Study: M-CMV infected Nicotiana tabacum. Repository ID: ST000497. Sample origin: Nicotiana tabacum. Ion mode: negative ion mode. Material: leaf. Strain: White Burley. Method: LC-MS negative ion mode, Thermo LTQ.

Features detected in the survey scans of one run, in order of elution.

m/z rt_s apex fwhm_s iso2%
641.6 285 8.2e2 4 -
387.1 285 8.2e2 11 -
865.2 285 7.7e2 2 -
428.4 285 7.6e2 5 -
604.6 285 7.5e2 8 -
588.0 286 3.4e3 1 -
367.3 286 2.4e3 2 -
602.7 286 2.2e3 3 -
586.1 286 1.8e3 3 -
609.2 286 1.5e3 4 -
607.2 286 1.1e3 7 -
610.4 286 1.1e3 2 -
631.3 286 9.9e2 11 -
816.9 286 9.4e2 4 -
618.4 286 8.1e2 4 -
493.2 286 7.9e2 6 -
421.2 286 7.7e2 10 -
592.1 286 7.5e2 7 -
569.0 286 6.5e3 2 -
329.2 286 3.8e3 3 -
325.3 286 2.0e3 5 -
86.2 286 2.0e3 13 -
395.3 286 1.5e3 2 -
472.9 286 8.9e2 5 -
653.2 286 8.7e2 7 -
385.0 286 8.7e2 4 -
749.8 286 7.9e2 4 -
305.2 287 7.2e3 2 -
389.0 287 8.7e2 10 -
327.3 287 6.2e3 2 -
328.4 287 2.5e3 4 -
415.0 287 1.5e3 7 -
815.9 287 1.4e3 4 -
498.6 287 9.8e2 9 -
688.5 287 8.2e2 6 -
610.0 287 7.6e2 3 -
588.7 287 7.6e2 5 -
315.2 288 3.9e3 2 -
859.5 288 1.2e3 4 -
709.5 288 9.4e2 2 -
708.6 288 8.4e2 5 -
633.3 288 8.4e2 6 -
268.5 288 8.2e2 8 -
374.5 288 7.7e2 4 -
561.3 288 1.7e3 4 -
423.3 288 1.6e3 4 -
253.3 288 1.6e3 3 -
549.1 288 1.1e3 5 -
563.5 288 8.8e2 3 -
583.2 288 7.6e2 9 -
372.2 289 1.0e3 5 -
481.2 289 7.4e2 7 -
96.2 289 2.4e3 12 -
491.3 289 8.7e2 5 -
431.3 289 8.6e2 8 -
791.4 289 8.3e2 7 -
686.9 289 7.7e2 5 -
517.2 290 1.3e3 4 -
479.3 290 1.0e3 7 -
469.3 290 1.0e3 4 -
790.7 290 9.3e2 6 -
509.4 290 8.7e2 4 -
575.4 290 3.8e3 3 -
160.3 290 2.8e3 8 -
508.3 290 1.5e3 3 -
342.4 290 1.2e3 3 -
544.6 290 1.0e3 3 -
707.5 290 9.9e2 6 -
539.0 290 9.5e2 4 -
252.1 290 9.5e2 22 -
525.3 290 9.3e2 5 -
689.5 290 8.3e2 12 -
392.5 290 8.0e2 3 -
470.5 290 7.9e2 6 -
914.2 290 7.6e2 4 -
351.2 291 3.8e3 2 -
307.2 291 3.4e3 2 -
367.3 291 1.7e3 3 -
320.4 291 1.1e3 3 -
384.3 291 9.7e2 2 -
565.4 291 8.9e2 4 -
489.0 291 8.7e2 7 -
407.1 291 8.4e2 10 -
393.0 291 1.6e3 10 -
383.3 291 1.2e3 2 -
272.3 291 1.1e3 3 -
570.3 291 8.2e2 4 -
228.2 292 2.3e3 6 -
356.9 292 2.1e3 10 -
499.2 292 1.8e3 4 -
462.5 292 9.9e2 6 -
473.4 292 9.7e2 3 -
314.3 292 9.6e2 3 -
466.6 292 8.8e2 8 -
463.4 292 8.8e2 4 -
418.9 292 8.2e2 9 -
275.2 292 8.2e2 15 -
250.8 292 3.8e3 33 -
465.3 292 1.3e3 2 -
303.3 292 1.3e3 4 -
